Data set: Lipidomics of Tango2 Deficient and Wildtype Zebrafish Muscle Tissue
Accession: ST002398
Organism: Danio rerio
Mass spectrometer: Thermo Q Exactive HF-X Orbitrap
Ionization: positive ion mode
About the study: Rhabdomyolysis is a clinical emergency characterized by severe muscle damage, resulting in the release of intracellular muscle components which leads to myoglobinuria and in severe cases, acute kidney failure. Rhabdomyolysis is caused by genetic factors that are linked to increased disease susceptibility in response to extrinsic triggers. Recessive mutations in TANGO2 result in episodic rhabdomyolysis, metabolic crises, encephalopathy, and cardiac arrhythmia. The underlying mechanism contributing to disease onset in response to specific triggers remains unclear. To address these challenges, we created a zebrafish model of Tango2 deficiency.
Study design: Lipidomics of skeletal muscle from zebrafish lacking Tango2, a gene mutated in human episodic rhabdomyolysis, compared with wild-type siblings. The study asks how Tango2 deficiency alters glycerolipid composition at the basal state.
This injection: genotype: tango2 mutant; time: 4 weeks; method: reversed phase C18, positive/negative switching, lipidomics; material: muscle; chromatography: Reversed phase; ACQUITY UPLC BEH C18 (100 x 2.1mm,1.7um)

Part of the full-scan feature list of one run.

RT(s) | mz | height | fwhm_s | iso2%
67 | 236.1494 | 1.3e7 | 5 | -
67 | 485.3588 | 8.8e6 | 5 | -
67 | 585.3760 | 5.2e6 | 7 | -
68 | 239.1062 | 3.8e7 | 6 | 4
68 | 316.2121 | 7.6e6 | 13 | -
68 | 202.1803 | 5.9e6 | 6 | -
68 | 229.1548 | 5.3e6 | 8 | -
68 | 302.1963 | 3.4e6 | 9 | -
69 | 550.3414 | 4.2e7 | 8 | 6
69 | 577.2790 | 3.3e7 | 6 | 6
69 | 470.3844 | 1.9e7 | 8 | -
69 | 1082.6494 | 1.4e7 | 5 | 29
69 | 1087.6051 | 1.1e7 | 5 | -
69 | 291.0701 | 1.1e7 | 6 | -
69 | 204.1233 | 9.6e6 | 19 | -
69 | 381.3154 | 7.2e6 | 8 | -
69 | 555.2970 | 6.6e6 | 6 | 15
69 | 1131.5682 | 6.1e6 | 6 | 34
69 | 1007.6471 | 5.7e6 | 5 | -
69 | 497.2936 | 5.1e6 | 8 | -
69 | 985.6655 | 4.8e6 | 5 | -
69 | 1109.5866 | 4.8e6 | 5 | -
69 | 261.0882 | 4.3e6 | 8 | -
69 | 236.0780 | 4.0e6 | 8 | -
69 | 415.3209 | 3.8e6 | 8 | -
69 | 291.2319 | 3.8e6 | 5 | -
69 | 457.3290 | 3.7e6 | 6 | -
69 | 218.1389 | 3.6e6 | 16 | -
69 | 305.2475 | 3.6e6 | 8 | -
69 | 578.3722 | 3.4e6 | 5 | -
69 | 305.1573 | 3.3e6 | 5 | -
69 | 1029.6296 | 3.2e6 | 5 | -
69 | 435.3473 | 3.1e6 | 6 | -
69 | 761.4569 | 2.6e6 | 8 | -
69 | 253.1952 | 2.5e6 | 6 | -
69 | 365.1057 | 2.4e6 | 6 | -
69 | 318.0811 | 2.1e6 | 5 | -
69 | 547.2732 | 2.0e6 | 9 | -
69 | 397.3106 | 2.0e6 | 9 | -
69 | 255.2110 | 2.0e6 | 6 | -
69 | 213.1640 | 1.9e6 | 6 | -
71 | 593.2532 | 1.9e7 | 12 | 11
71 | 1147.5426 | 4.0e6 | 5 | -
71 | 686.3650 | 2.7e6 | 8 | -
71 | 453.2097 | 2.6e6 | 11 | -
71 | 497.2362 | 2.5e6 | 8 | -
71 | 409.1838 | 2.5e6 | 8 | -
71 | 670.3610 | 2.5e6 | 8 | -
71 | 568.4217 | 2.3e6 | 5 | -
71 | 365.1577 | 2.3e6 | 11 | -
71 | 246.1702 | 2.2e6 | 17 | -
71 | 477.2307 | 2.1e6 | 11 | -
71 | 535.2731 | 2.1e6 | 9 | -
71 | 1103.5782 | 2.0e6 | 7 | -
71 | 232.1545 | 2.0e6 | 16 | -
71 | 473.2362 | 1.9e6 | 13 | -
71 | 489.2314 | 1.8e6 | 9 | -
71 | 415.1941 | 1.8e6 | 13 | -
72 | 491.3140 | 1.2e7 | 13 | 9
72 | 307.0441 | 6.3e6 | 16 | -
72 | 609.2271 | 5.7e6 | 13 | 21
72 | 358.2282 | 5.1e6 | 7 | -
72 | 258.1103 | 4.0e6 | 19 | -
72 | 571.2719 | 2.9e6 | 9 | -
72 | 567.2412 | 2.3e6 | 15 | -
72 | 579.2415 | 1.9e6 | 13 | -
73 | 419.1682 | 1.3e7 | 14 | -
73 | 372.2438 | 1.1e7 | 5 | -
73 | 599.3909 | 8.9e6 | 14 | -
73 | 357.1313 | 6.7e6 | 14 | -
73 | 431.1682 | 6.0e6 | 15 | -
73 | 493.2050 | 5.6e6 | 15 | -
73 | 549.2316 | 5.3e6 | 14 | -
73 | 471.2001 | 5.3e6 | 15 | -
73 | 416.2280 | 5.3e6 | 14 | -
73 | 551.2469 | 5.0e6 | 15 | -
73 | 413.1576 | 4.8e6 | 14 | -
73 | 361.1262 | 4.6e6 | 15 | -
73 | 607.2727 | 4.6e6 | 14 | -
73 | 584.4527 | 4.6e6 | 12 | -
73 | 487.1949 | 4.5e6 | 14 | -
73 | 505.2052 | 4.0e6 | 15 | -
73 | 433.1838 | 3.9e6 | 14 | -
73 | 491.1898 | 3.6e6 | 14 | -
73 | 435.1633 | 3.6e6 | 13 | -
73 | 373.1264 | 3.4e6 | 15 | -
73 | 429.1529 | 3.4e6 | 13 | -
73 | 882.5703 | 3.4e6 | 9 | -
73 | 563.2472 | 3.4e6 | 15 | -
73 | 329.1573 | 3.4e6 | 12 | -
73 | 605.2576 | 3.4e6 | 14 | -
73 | 473.1795 | 3.3e6 | 14 | -
73 | 664.4108 | 3.0e6 | 12 | -
73 | 561.2316 | 2.9e6 | 15 | -
73 | 403.1943 | 2.8e6 | 13 | -
73 | 619.2727 | 2.7e6 | 12 | -
73 | 443.1685 | 2.7e6 | 14 | -
73 | 665.3138 | 2.7e6 | 14 | -
73 | 503.1899 | 2.6e6 | 15 | -
73 | 469.1844 | 2.6e6 | 15 | -
73 | 445.1839 | 2.6e6 | 14 | -
73 | 517.2072 | 2.5e6 | 14 | -
73 | 461.2360 | 2.5e6 | 20 | -
73 | 441.7883 | 2.3e6 | 9 | -
73 | 623.2674 | 2.3e6 | 12 | -
73 | 387.1427 | 2.2e6 | 11 | -
73 | 287.0893 | 2.2e6 | 14 | -
73 | 447.1633 | 2.2e6 | 15 | -
73 | 459.2202 | 2.1e6 | 13 | -
73 | 375.1421 | 2.1e6 | 14 | -
73 | 649.3192 | 2.1e6 | 14 | -
73 | 681.3091 | 2.1e6 | 15 | -
73 | 355.1157 | 2.1e6 | 12 | -
73 | 529.2060 | 2.1e6 | 14 | -
73 | 371.1472 | 2.1e6 | 14 | -
73 | 387.1993 | 2.0e6 | 7 | -
73 | 485.1798 | 2.0e6 | 12 | -
73 | 461.1799 | 1.8e6 | 14 | -
73 | 603.2426 | 1.8e6 | 8 | -
73 | 399.1994 | 1.8e6 | 13 | -
73 | 679.2943 | 1.8e6 | 14 | -
73 | 299.0894 | 1.8e6 | 12 | -
73 | 625.2826 | 1.8e6 | 13 | -
73 | 565.2627 | 1.8e6 | 12 | -
75 | 345.1313 | 1.3e7 | 14 | -
75 | 477.2105 | 8.5e6 | 14 | -
75 | 475.1948 | 8.4e6 | 14 | -
75 | 533.2368 | 7.1e6 | 15 | -
75 | 489.2109 | 5.7e6 | 14 | -
75 | 699.4066 | 5.5e6 | 12 | -
75 | 417.1527 | 5.1e6 | 14 | -
75 | 545.2371 | 4.6e6 | 14 | -
75 | 531.2214 | 4.6e6 | 14 | -
75 | 457.1839 | 4.4e6 | 14 | -
75 | 589.2624 | 4.1e6 | 15 | -
75 | 591.2782 | 3.8e6 | 15 | -
75 | 535.2522 | 3.7e6 | 14 | -
75 | 547.2527 | 3.4e6 | 15 | -
75 | 573.2679 | 3.4e6 | 16 | -
75 | 383.3313 | 3.0e6 | 7 | -
75 | 663.2989 | 2.9e6 | 14 | -
75 | 647.3039 | 2.8e6 | 15 | -
75 | 603.2780 | 2.7e6 | 14 | -
75 | 543.2215 | 2.4e6 | 15 | -
75 | 534.3470 | 2.3e6 | 5 | -
75 | 587.2474 | 2.2e6 | 14 | -
75 | 427.1729 | 2.2e6 | 14 | -
75 | 443.2253 | 2.1e6 | 19 | -
75 | 621.2885 | 2.1e6 | 14 | -
75 | 609.2877 | 2.1e6 | 12 | -
75 | 324.2437 | 2.0e6 | 5 | -
75 | 327.1207 | 1.8e6 | 14 | -
75 | 585.2676 | 1.8e6 | 14 | -
76 | 527.2268 | 3.7e6 | 14 | -
76 | 226.1803 | 3.2e6 | 12 | -
76 | 346.2531 | 3.0e6 | 7 | -
76 | 547.2162 | 2.4e6 | 14 | -
76 | 601.2623 | 1.9e6 | 15 | -
76 | 645.2886 | 1.9e6 | 14 | -
77 | 403.1733 | 8.4e6 | 12 | -
77 | 401.1580 | 8.3e6 | 14 | -
77 | 415.1734 | 5.2e6 | 15 | -
77 | 515.2267 | 5.0e6 | 14 | -
77 | 517.2419 | 4.8e6 | 14 | -
77 | 369.0871 | 4.1e6 | 14 | -
77 | 473.2154 | 3.7e6 | 15 | -
77 | 441.1889 | 3.6e6 | 14 | -
77 | 329.1363 | 2.9e6 | 12 | -
77 | 359.1471 | 2.8e6 | 12 | -
77 | 399.1421 | 2.6e6 | 14 | -
77 | 399.1782 | 2.5e6 | 14 | -
77 | 455.2046 | 2.4e6 | 14 | -
77 | 513.2113 | 2.4e6 | 12 | -
77 | 441.1521 | 2.3e6 | 12 | -
77 | 485.2164 | 2.2e6 | 15 | -
77 | 501.2465 | 2.1e6 | 14 | -
77 | 507.2210 | 2.0e6 | 14 | -
77 | 455.1686 | 1.9e6 | 15 | -
77 | 385.1837 | 1.9e6 | 15 | -
77 | 271.0944 | 1.8e6 | 14 | -
77 | 369.1315 | 1.8e6 | 12 | -
77 | 471.2376 | 1.8e6 | 11 | -
77 | 339.1208 | 1.8e6 | 12 | -
79 | 459.1996 | 8.2e6 | 15 | -
79 | 713.4222 | 5.8e6 | 11 | -
79 | 385.1633 | 5.1e6 | 15 | -
79 | 461.2151 | 3.9e6 | 14 | -
79 | 443.2046 | 3.7e6 | 14 | -
79 | 529.2424 | 3.7e6 | 15 | -
79 | 397.1627 | 3.2e6 | 15 | -
79 | 499.2314 | 3.0e6 | 14 | -
79 | 430.2435 | 2.8e6 | 11 | -
79 | 501.2112 | 2.6e6 | 15 | -
79 | 491.2259 | 2.5e6 | 14 | -
79 | 341.1365 | 2.4e6 | 12 | -
79 | 343.1157 | 2.4e6 | 14 | -
79 | 471.3071 | 2.3e6 | 14 | -
79 | 417.1888 | 2.3e6 | 14 | -
79 | 571.2512 | 2.0e6 | 15 | -
79 | 346.1347 | 1.9e6 | 12 | -
79 | 497.2158 | 1.9e6 | 15 | -
79 | 457.2204 | 1.9e6 | 14 | -
79 | 519.2565 | 1.8e6 | 14 | -
79 | 587.2846 | 1.8e6 | 14 | -
80 | 502.2442 | 6.4e6 | 12 | -
80 | 531.2588 | 2.7e6 | 16 | -
82 | 441.1314 | 1.5e7 | 12 | -
82 | 518.2754 | 6.0e6 | 11 | -
82 | 513.2482 | 2.2e6 | 28 | -
82 | 996.6023 | 2.1e6 | 10 | -
82 | 575.2842 | 1.9e6 | 14 | -
83 | 414.2155 | 3.2e6 | 8 | -
83 | 204.1345 | 3.0e6 | 18 | -
83 | 811.3085 | 2.4e6 | 10 | -
84 | 283.1177 | 3.5e6 | 15 | -
84 | 519.3190 | 2.3e6 | 10 | -
86 | 409.1624 | 4.1e7 | 15 | 3
86 | 404.2071 | 2.4e7 | 11 | 3
86 | 267.1229 | 7.6e6 | 13 | -
86 | 369.1694 | 3.0e6 | 15 | -
86 | 228.1960 | 2.4e6 | 14 | -
86 | 486.2857 | 2.2e6 | 9 | -
86 | 281.1020 | 2.0e6 | 10 | -
86 | 328.2483 | 1.8e6 | 10 | -
87 | 460.2335 | 2.7e6 | 9 | -
87 | 503.3261 | 2.7e6 | 7 | -
87 | 585.3389 | 2.7e6 | 11 | -
87 | 446.2542 | 2.3e6 | 9 | -
87 | 401.3431 | 1.8e6 | 7 | -
87 | 432.2373 | 1.8e6 | 7 | -
90 | 376.2598 | 1.5e7 | 13 | -
90 | 255.1593 | 2.1e6 | 11 | -
91 | 362.3267 | 8.9e6 | 30 | -
97 | 359.3271 | 4.8e6 | 19 | -
97 | 270.3157 | 2.3e6 | 23 | -
97 | 379.1520 | 2.1e6 | 16 | -
97 | 363.3302 | 1.9e6 | 32 | -
101 | 387.1933 | 3.8e7 | 17 | 3
101 | 331.1308 | 1.6e7 | 17 | 2
101 | 409.1757 | 6.4e6 | 16 | -
103 | 567.3660 | 1.8e6 | 17 | -
104 | 240.2324 | 1.9e7 | 16 | -
104 | 850.5438 | 6.4e6 | 14 | 15
104 | 327.0783 | 5.6e6 | 14 | -
104 | 272.2586 | 5.3e6 | 16 | -
104 | 343.2958 | 5.2e6 | 17 | -
104 | 543.1998 | 2.0e6 | 22 | -
106 | 230.2481 | 3.6e6 | 16 | -
107 | 304.3000 | 7.2e6 | 13 | -
109 | 516.3094 | 1.5e7 | 20 | -
109 | 437.3741 | 2.1e6 | 12 | -
110 | 385.3179 | 5.7e6 | 22 | -
112 | 505.2226 | 2.4e6 | 22 | -
113 | 555.2364 | 2.3e6 | 27 | -
117 | 371.1984 | 3.9e6 | 19 | -
117 | 617.3567 | 2.7e6 | 12 | 35
119 | 499.2695 | 4.5e6 | 23 | -
119 | 298.3470 | 4.4e6 | 26 | -
119 | 537.2256 | 3.6e6 | 25 | -
119 | 521.2516 | 3.4e6 | 23 | -
119 | 446.3267 | 2.6e6 | 13 | -
122 | 542.3247 | 4.9e7 | 19 | -
122 | 564.3065 | 1.8e6 | 19 | -
123 | 422.3266 | 7.9e6 | 14 | -
123 | 540.3063 | 3.8e6 | 20 | -
128 | 454.3299 | 1.8e6 | 56 | -
129 | 267.1721 | 3.5e6 | 16 | -
129 | 660.4899 | 2.0e6 | 23 | -
129 | 399.2508 | 2.0e6 | 20 | -
130 | 539.2622 | 3.9e6 | 26 | -
130 | 616.4636 | 3.5e6 | 23 | -
133 | 572.4371 | 5.2e6 | 21 | 8
133 | 468.3088 | 4.3e6 | 20 | -
135 | 528.4110 | 7.2e6 | 21 | 7
137 | 268.2636 | 8.6e6 | 21 | -
137 | 590.3221 | 4.6e6 | 21 | 7
137 | 300.2898 | 2.5e6 | 19 | -
137 | 371.3267 | 2.3e6 | 20 | -
139 | 484.3847 | 8.7e6 | 20 | 5
139 | 392.3136 | 4.4e6 | 27 | -
139 | 398.3265 | 2.1e6 | 14 | -
139 | 467.3580 | 1.9e6 | 20 | -
140 | 489.2275 | 4.1e6 | 20 | -
142 | 494.3244 | 1.8e7 | 23 | 6
142 | 440.3584 | 7.3e6 | 20 | -
142 | 353.1959 | 5.6e6 | 21 | -
142 | 423.3311 | 3.0e6 | 28 | -
142 | 401.2876 | 2.2e6 | 20 | -
142 | 621.2745 | 2.2e6 | 30 | -
142 | 258.2793 | 1.9e6 | 17 | -
143 | 332.3312 | 9.0e6 | 26 | -
143 | 526.2933 | 5.0e6 | 17 | 8
143 | 385.2739 | 3.8e6 | 17 | -
143 | 396.3321 | 3.7e6 | 18 | -
143 | 379.3057 | 3.1e6 | 20 | -
144 | 448.3423 | 2.0e6 | 18 | -
146 | 544.3403 | 3.0e7 | 21 | 6
147 | 425.2147 | 4.5e6 | 21 | -
147 | 335.2793 | 2.8e6 | 20 | -
152 | 424.3423 | 6.3e6 | 16 | 4
153 | 502.2924 | 1.8e6 | 20 | -
159 | 482.3244 | 1.1e7 | 26 | 5
159 | 326.3782 | 6.5e6 | 14 | -
162 | 390.2979 | 2.3e6 | 27 | -
166 | 281.2952 | 5.6e6 | 24 | -
167 | 523.2671 | 1.3e7 | 23 | 6
167 | 546.3558 | 9.9e6 | 24 | -
167 | 508.3401 | 8.3e6 | 27 | -
167 | 539.2411 | 7.5e6 | 23 | 9
169 | 282.2793 | 3.7e6 | 24 | -
171 | 284.3313 | 3.1e7 | 23 | 2
171 | 570.3559 | 1.9e7 | 27 | -
171 | 279.2796 | 1.3e7 | 21 | -
171 | 653.3006 | 6.2e6 | 13 | 7
171 | 754.3377 | 2.5e6 | 10 | 12
176 | 377.2689 | 2.4e6 | 21 | -
176 | 732.5473 | 2.0e6 | 27 | -
177 | 383.2770 | 2.5e6 | 21 | -
180 | 688.5208 | 2.6e6 | 27 | -
184 | 544.3638 | 7.5e6 | 23 | -
184 | 558.3428 | 7.3e6 | 23 | -
184 | 543.3432 | 7.2e6 | 23 | -
184 | 475.2973 | 5.9e6 | 11 | -
184 | 584.3951 | 5.5e6 | 23 | -
184 | 400.3422 | 5.3e6 | 18 | -
184 | 644.4946 | 4.5e6 | 22 | -
184 | 530.3488 | 4.3e6 | 23 | -
184 | 251.0468 | 4.1e6 | 22 | -
184 | 359.2769 | 2.8e6 | 19 | -
184 | 529.3284 | 2.6e6 | 22 | -
184 | 353.2685 | 2.0e6 | 10 | -
185 | 523.2461 | 3.5e7 | 25 | 8
185 | 502.3164 | 2.5e7 | 22 | 7
185 | 491.2980 | 6.3e6 | 23 | -
185 | 600.4685 | 4.4e6 | 25 | -
185 | 363.1718 | 3.4e6 | 10 | -
185 | 419.2344 | 2.5e6 | 11 | -
185 | 1111.5974 | 2.1e6 | 7 | -
187 | 995.5764 | 1.8e6 | 11 | -
188 | 337.2009 | 4.7e6 | 22 | -
188 | 351.1800 | 2.0e6 | 23 | -
189 | 1138.6163 | 4.6e6 | 8 | 25
189 | 1143.5720 | 3.7e6 | 11 | 22
189 | 509.2785 | 3.5e6 | 23 | -
189 | 1127.5977 | 3.0e6 | 10 | -
192 | 556.4418 | 5.1e6 | 23 | -
192 | 572.3719 | 3.2e6 | 19 | -
194 | 402.3579 | 2.6e6 | 9 | -
195 | 426.3577 | 9.8e6 | 19 | -
195 | 512.4160 | 4.6e6 | 23 | -
198 | 480.3450 | 8.0e6 | 19 | -
198 | 319.2994 | 3.8e6 | 24 | -
198 | 392.3136 | 3.1e6 | 15 | -
198 | 363.3300 | 3.0e6 | 352 | -
198 | 988.6201 | 2.7e6 | 23 | -
199 | 336.3260 | 9.6e6 | 26 | -
199 | 376.3188 | 6.9e6 | 13 | -
199 | 544.3372 | 6.8e6 | 13 | -
199 | 468.3899 | 4.1e6 | 22 | -
199 | 576.3660 | 4.1e6 | 23 | -
199 | 360.3450 | 3.1e6 | 15 | -
199 | 429.3185 | 2.2e6 | 19 | -
199 | 528.3654 | 2.1e6 | 12 | -
199 | 1012.6237 | 2.0e6 | 15 | -
199 | 451.3632 | 1.8e6 | 11 | -
200 | 972.6253 | 7.3e6 | 16 | 21
200 | 996.6413 | 2.8e6 | 22 | -
202 | 459.2487 | 1.9e6 | 19 | -
202 | 329.2474 | 1.8e6 | 19 | -
203 | 352.3209 | 3.2e7 | 23 | 4
203 | 374.3029 | 2.0e7 | 23 | -
203 | 518.3227 | 7.1e6 | 20 | -
203 | 311.2369 | 3.8e6 | 18 | -
203 | 360.3625 | 3.0e6 | 13 | -
203 | 502.3470 | 2.5e6 | 20 | -
203 | 534.2967 | 2.0e6 | 15 | -
204 | 335.2943 | 2.1e7 | 23 | -
204 | 403.2842 | 1.5e7 | 19 | -
204 | 358.3291 | 1.4e7 | 23 | -
204 | 409.2926 | 7.4e6 | 19 | -
204 | 1045.5918 | 6.8e6 | 16 | 20
204 | 738.4253 | 6.6e6 | 26 | -
204 | 425.2657 | 5.7e6 | 20 | -
204 | 478.3298 | 5.7e6 | 22 | -
204 | 994.6296 | 5.5e6 | 13 | -
204 | 1061.5647 | 4.1e6 | 15 | -
204 | 218.8913 | 3.8e6 | 11 | -
204 | 1024.7333 | 2.1e6 | 16 | -
204 | 317.2839 | 2.1e6 | 24 | -
206 | 696.3822 | 9.1e6 | 23 | -
206 | 678.3337 | 4.6e6 | 24 | -
206 | 724.4078 | 4.5e6 | 26 | -
206 | 307.2995 | 4.1e6 | 22 | -
206 | 1010.6012 | 3.7e6 | 20 | -
206 | 977.4377 | 3.3e6 | 8 | -
206 | 969.4501 | 3.1e6 | 9 | -
206 | 1293.1093 | 2.9e6 | 9 | -
206 | 1608.7820 | 2.3e6 | 8 | -
206 | 1606.2515 | 2.2e6 | 7 | -
206 | 1332.6710 | 2.1e6 | 12 | -
